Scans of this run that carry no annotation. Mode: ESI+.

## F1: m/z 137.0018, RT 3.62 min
+, ≤ 5 %: 83.0234 | ++, 5–25 %: 77.9865 / 78.9962 / 86.0023 / 86.8642 / 87.9879 / 105.0105 / 108.0079 / 116.0055 / 118.9495 | +++, 25–60 %: 104.0137 | ++++, > 60 %: 86.9933 / 95.0083 / 95.9985

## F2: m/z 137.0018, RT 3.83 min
++, 5–25 %: 76.9986 / 77.9857 / 88.0019 / 97.0006 / 100.0029 / 102.9538 / 105.0105 / 119.8512 | +++, 25–60 %: 86.0035 / 104.0142 / 116.0044 | ++++, > 60 %: 86.9921 / 95.0078 / 95.9995

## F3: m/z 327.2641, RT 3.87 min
++, 5–25 %: 92.8995 / 110.0608 / 116.1070 / 145.0978 / 152.9563 / 168.9128 / 170.9195 / 183.1782 / 188.1383 / 267.1190 | +++, 25–60 %: 188.9236 / 226.2168 | ++++, > 60 %: 128.0706 / 240.2356

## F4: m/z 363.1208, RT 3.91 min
+, ≤ 5 %: 147.0232 / 190.9921 | ++, 5–25 %: 77.0085 / 84.0785 / 117.0702 / 152.9918 / 163.0088 / 197.0879 / 249.0763 / 251.1961 / 253.1293 / 284.2783 / 340.3293 | ++++, > 60 %: 363.1229

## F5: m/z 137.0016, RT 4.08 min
++, 5–25 %: 73.9792 / 74.9800 / 76.9895 / 77.9877 / 86.0038 / 86.9943 / 95.0067 / 96.9991 / 98.9840 / 99.0070 / 104.0140 / 116.0048 / 125.0114 | ++++, > 60 %: 95.9994

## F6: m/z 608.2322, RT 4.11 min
++, 5–25 %: 171.0823 / 235.1135 / 267.1402 / 268.1416 / 294.1293 / 296.1344 / 317.1153 / 332.1185 / 354.0777 / 373.0949 / 574.3735 | +++, 25–60 %: 263.1058 | ++++, > 60 %: 295.1335 / 372.0879

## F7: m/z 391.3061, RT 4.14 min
++, 5–25 %: 74.9760 / 79.0191 / 93.0355 / 119.0047 / 149.0225 / 163.1513 / 193.1576 / 193.9981 / 313.1234 / 320.2713 / 368.7902 / 369.0613 / 374.1004 | ++++, > 60 %: 391.3067

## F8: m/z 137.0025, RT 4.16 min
++, 5–25 %: 77.0043 / 79.9853 / 87.9999 / 91.9866 / 99.0045 / 104.0162 / 105.0041 / 109.9594 / 116.9958 | +++, 25–60 %: 77.9907 / 86.0019 / 95.0098 | ++++, > 60 %: 86.9936 / 95.9986

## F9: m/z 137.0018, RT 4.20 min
++, 5–25 %: 74.0131 / 77.9872 / 90.9975 / 94.9090 / 106.9991 / 107.9953 / 116.0033 / 118.0312 | +++, 25–60 %: 86.9924 / 97.0015 / 104.0131 | ++++, > 60 %: 95.0091 / 95.9990

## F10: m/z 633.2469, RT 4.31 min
++, 5–25 %: 151.0425 / 253.0836 / 267.1029 / 279.0678 / 282.0838 / 319.1349 / 320.1436 / 322.1192 / 323.1674 / 336.1394 / 352.1640 | +++, 25–60 %: 281.0793 / 633.2510 | ++++, > 60 %: 351.1593

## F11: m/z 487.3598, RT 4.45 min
+, ≤ 5 %: 98.9512 / 103.0529 / 163.1124 / 167.9789 / 178.0202 / 217.1743 / 235.1748 / 263.1021 / 327.1506 / 338.6559 / 371.2812 / 396.3798 / 444.4185 | ++++, > 60 %: 487.3622

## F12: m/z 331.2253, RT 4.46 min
++, 5–25 %: 252.9247 | +++, 25–60 %: 91.0536 / 95.0454 / 105.0337 / 118.9977 / 142.9313 / 188.9632 / 190.9216 / 218.9023 / 238.0515 / 326.9093 | ++++, > 60 %: 149.0519 / 189.0051 / 233.0296

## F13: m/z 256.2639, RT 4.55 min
+, ≤ 5 %: 78.9515 / 88.0684 / 130.1249 / 143.1633 / 151.0034 / 158.9509 / 173.1758 / 215.9046 | ++, 5–25 %: 74.0595 / 79.0218 / 100.0766 / 178.9456 / 240.1053 | ++++, > 60 %: 256.2646

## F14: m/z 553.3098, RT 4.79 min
+, ≤ 5 %: 355.0679 | ++, 5–25 %: 91.0581 / 225.0437 / 252.0507 / 299.0607 / 308.1128 / 364.1785 / 420.2390 / 476.3030 | +++, 25–60 %: 307.1092 / 419.2369 / 475.2986 | ++++, > 60 %: 251.0468 / 363.1727

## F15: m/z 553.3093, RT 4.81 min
+, ≤ 5 %: 285.0020 / 299.0544 / 308.1124 | ++, 5–25 %: 79.0207 / 225.0413 / 252.0495 / 364.1770 / 420.2338 / 476.3038 | +++, 25–60 %: 307.1074 / 419.2354 / 475.2979 | ++++, > 60 %: 251.0465 / 363.1731

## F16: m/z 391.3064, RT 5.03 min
+, ≤ 5 %: 75.0272 / 93.0365 / 95.0137 / 97.0273 / 105.0364 / 111.1138 / 113.0929 / 133.0571 / 135.0838 / 161.1116 / 350.8599 / 389.0850 | ++, 5–25 %: 79.0204 | ++++, > 60 %: 391.3086

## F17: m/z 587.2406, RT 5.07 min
+, ≤ 5 %: 427.1512 / 511.1848 / 529.2061 / 554.2118 | ++, 5–25 %: 128.0620 / 143.0867 / 171.0797 / 495.2065 / 523.1962 / 555.2200 / 559.2515 / 560.2449 / 572.2175 | ++++, > 60 %: 587.2473

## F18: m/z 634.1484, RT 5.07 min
+, ≤ 5 %: 184.8887 / 193.0282 / 227.0472 / 228.0398 / 286.0087 / 287.8498 / 300.0824 / 302.0616 / 310.2855 / 360.0643 / 537.1999 / 546.3398 / 615.3156 | ++++, > 60 %: 634.1575

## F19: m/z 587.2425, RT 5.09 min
++, 5–25 %: 143.0875 / 171.0829 / 427.1569 / 495.1890 / 496.2180 / 497.1674 / 509.1719 / 523.1463 / 524.2064 / 554.2110 / 555.2274 / 572.2242 | +++, 25–60 %: 559.2530 | ++++, > 60 %: 587.2485

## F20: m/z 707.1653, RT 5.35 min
+, ≤ 5 %: 91.0600 / 225.0488 / 226.0697 / 227.0405 / 286.0150 / 290.0130 / 299.0555 / 300.0609 / 357.0643 / 359.0613 / 361.0308 / 363.0218 / 373.1044 | ++++, > 60 %: 707.1733

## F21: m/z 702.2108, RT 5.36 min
++, 5–25 %: 73.0457 / 356.0705 / 372.1040 / 445.1193 | +++, 25–60 %: 91.0576 / 167.0562 / 223.0650 / 285.0117 / 359.0290 / 371.1024 / 429.0911 | ++++, > 60 %: 225.0438 / 299.0630 / 355.0704

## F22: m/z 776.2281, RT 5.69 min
++, 5–25 %: 445.1208 | +++, 25–60 %: 73.0459 / 91.0570 / 167.0551 / 223.0638 / 300.0619 / 356.0742 / 359.0279 / 371.1029 / 429.0895 | ++++, > 60 %: 225.0429 / 285.0109 / 299.0623 / 355.0711

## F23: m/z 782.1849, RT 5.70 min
+, ≤ 5 %: 91.0561 / 125.1315 / 150.0219 / 155.0892 / 182.9633 / 242.8475 / 287.0219 / 299.0630 / 308.9043 / 409.1806 / 508.8172 / 587.5610 / 763.6590 | ++++, > 60 %: 782.1902

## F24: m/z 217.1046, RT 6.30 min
++, 5–25 %: 80.9468 / 94.8998 / 112.9239 / 117.9643 / 136.9265 | ++++, > 60 %: 217.1047

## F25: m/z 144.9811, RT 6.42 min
+, ≤ 5 %: 80.9347 | ++, 5–25 %: 98.9521 / 103.9541 / 120.9923 / 131.9604 | ++++, > 60 %: 121.9665

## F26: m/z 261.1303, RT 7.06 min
+, ≤ 5 %: 74.9346 / 79.0198 / 95.0504 / 128.0637 / 145.0670 / 149.0410 / 152.9846 / 157.1479 / 170.9856 / 189.0114 / 233.8973 | ++, 5–25 %: 131.0485 / 194.0096 | ++++, > 60 %: 261.1321

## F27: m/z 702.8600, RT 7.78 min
+, ≤ 5 %: 363.9379 / 498.8982 | ++, 5–25 %: 294.9422 / 430.9183 | +++, 25–60 %: 90.9764 / 158.9649 / 362.9286 | ++++, > 60 %: 226.9529

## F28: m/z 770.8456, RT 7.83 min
++, 5–25 %: 80.9458 / 198.0015 / 288.9222 / 294.9391 / 306.8980 / 362.9304 / 378.7438 / 430.9096 / 453.9109 / 567.1203 / 662.7276 | +++, 25–60 %: 158.9648 | ++++, > 60 %: 90.9773 / 226.9518

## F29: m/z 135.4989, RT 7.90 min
++, 5–25 %: 97.0085 / 99.0044 / 100.9432 / 103.9932 / 116.9067 / 131.9620 | +++, 25–60 %: 72.9389 / 86.0039 / 95.0083 / 108.9580 | ++++, > 60 %: 86.9930 / 90.9482 / 95.9976 / 104.0149

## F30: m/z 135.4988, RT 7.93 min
++, 5–25 %: 71.9289 / 92.9464 / 97.0065 / 117.9752 / 118.9199 / 126.9630 | +++, 25–60 %: 72.9371 / 104.0140 | ++++, > 60 %: 77.9877 / 86.0014 / 86.9939 / 90.9475 / 95.0096 / 95.9989

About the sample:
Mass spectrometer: Maxis II HD Bruker q-TOF
Run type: standard
Study: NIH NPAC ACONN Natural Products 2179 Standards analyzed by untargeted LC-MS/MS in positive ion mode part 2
